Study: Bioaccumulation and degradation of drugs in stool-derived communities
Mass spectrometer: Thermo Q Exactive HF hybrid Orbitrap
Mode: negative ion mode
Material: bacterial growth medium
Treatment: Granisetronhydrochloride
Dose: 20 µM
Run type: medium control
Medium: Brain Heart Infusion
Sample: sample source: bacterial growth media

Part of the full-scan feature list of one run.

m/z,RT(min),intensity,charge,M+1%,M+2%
276.120,1.28,2.8e5,-,-,-
309.028,1.28,2.6e5,-,-,-
444.182,1.28,1.9e5,-,-,-
182.045,1.29,5.3e5,-,-,-
396.096,1.29,4.3e5,1,20,-
338.136,1.29,2.5e5,-,-,-
140.985,1.29,2.0e5,-,-,-
261.109,1.29,1.6e5,-,-,-
163.006,1.29,1.6e5,-,-,-
248.741,1.29,1.4e5,-,-,-
422.112,1.29,1.6e6,1,20,-
314.172,1.29,6.2e5,1,18,-
177.040,1.29,6.2e5,-,-,-
183.113,1.29,5.5e5,-,-,-
197.093,1.29,3.5e5,-,-,-
341.054,1.29,1.4e5,-,-,-
205.009,1.29,1.4e5,-,-,-
131.047,1.29,1.3e5,-,-,-
341.191,1.30,4.0e5,-,-,-
297.028,1.30,2.4e5,-,-,-
227.169,1.30,1.9e5,-,-,-
229.976,1.30,1.3e5,-,-,-
126.922,1.30,1.3e5,-,-,-
380.146,1.31,5.2e5,1,21,-
145.050,1.31,1.9e5,-,-,-
198.038,1.31,1.9e5,-,-,-
275.981,1.31,1.4e5,-,-,-
144.923,1.32,7.2e5,-,-,-
329.014,1.32,4.5e5,-,-,-
259.102,1.32,3.3e5,-,-,-
227.039,1.32,2.7e5,-,-,-
196.061,1.32,2.1e5,-,-,-
335.110,1.32,2.0e5,-,-,-
259.094,1.32,1.7e5,-,-,-
116.920,1.32,1.5e5,-,-,-
182.824,1.32,1.4e5,-,-,-
108.045,1.32,1.3e5,-,-,-
251.023,1.32,2.0e5,-,-,-
296.687,1.33,3.9e5,-,-,-
294.689,1.33,3.6e5,-,-,-
375.605,1.33,1.8e5,-,-,-
171.041,1.34,7.6e5,-,-,-
285.976,1.34,6.4e5,-,-,-
283.978,1.34,6.1e5,-,-,-
204.051,1.34,6.0e5,-,-,-
250.057,1.34,5.5e5,-,-,-
394.098,1.34,4.2e5,-,-,-
295.030,1.34,2.7e5,-,-,-
289.012,1.34,2.1e5,-,-,-
292.691,1.34,1.8e5,-,-,-
287.014,1.34,1.7e5,-,-,-
257.024,1.34,1.6e5,-,-,-
290.136,1.34,1.5e5,-,-,-
239.004,1.34,4.7e5,-,-,-
474.246,1.34,1.3e5,-,-,-
61.987,1.35,6.6e5,-,-,-
331.012,1.35,3.9e5,-,-,-
505.167,1.35,2.1e5,-,-,-
243.099,1.36,1.1e6,-,-,-
241.002,1.36,5.1e5,-,-,-
199.108,1.36,3.6e5,-,-,-
285.065,1.36,2.9e5,-,-,-
305.014,1.36,2.5e5,-,-,-
101.933,1.36,1.8e5,-,-,-
507.165,1.36,1.8e5,-,-,-
293.136,1.37,5.5e5,-,-,-
202.018,1.37,3.7e5,-,-,-
273.071,1.37,2.8e5,-,-,-
356.147,1.37,2.6e5,-,-,-
454.203,1.37,2.3e5,-,-,-
189.096,1.37,2.2e5,-,-,-
254.096,1.37,2.0e5,-,-,-
190.050,1.37,1.4e5,-,-,-
219.077,1.37,7.9e5,1,13,-
477.199,1.37,4.7e5,1,25,-
387.189,1.37,3.9e5,-,-,-
165.066,1.37,2.2e5,-,-,-
451.184,1.38,1.3e6,1,24,-
100.933,1.38,1.1e6,-,-,-
487.184,1.38,4.1e5,1,38,-
489.200,1.38,3.4e5,1,24,-
432.162,1.38,2.6e5,-,-,-
511.183,1.38,2.3e5,-,-,-
226.085,1.38,2.2e5,-,-,-
307.012,1.38,2.2e5,-,-,-
421.173,1.38,1.8e5,-,-,-
409.173,1.38,1.8e5,-,-,-
364.137,1.38,1.6e5,-,-,-
358.199,1.38,1.5e5,-,-,-
453.200,1.39,7.6e5,-,-,-
475.183,1.39,5.8e5,1,29,-
222.974,1.39,4.6e5,-,-,-
385.173,1.39,4.2e5,-,-,-
250.091,1.39,3.5e5,-,-,-
181.098,1.39,3.0e5,-,-,-
325.013,1.39,3.0e5,-,-,-
262.039,1.39,2.8e5,-,-,-
426.244,1.39,2.5e5,-,-,-
406.162,1.39,2.3e5,-,-,-
215.973,1.39,2.3e5,-,-,-
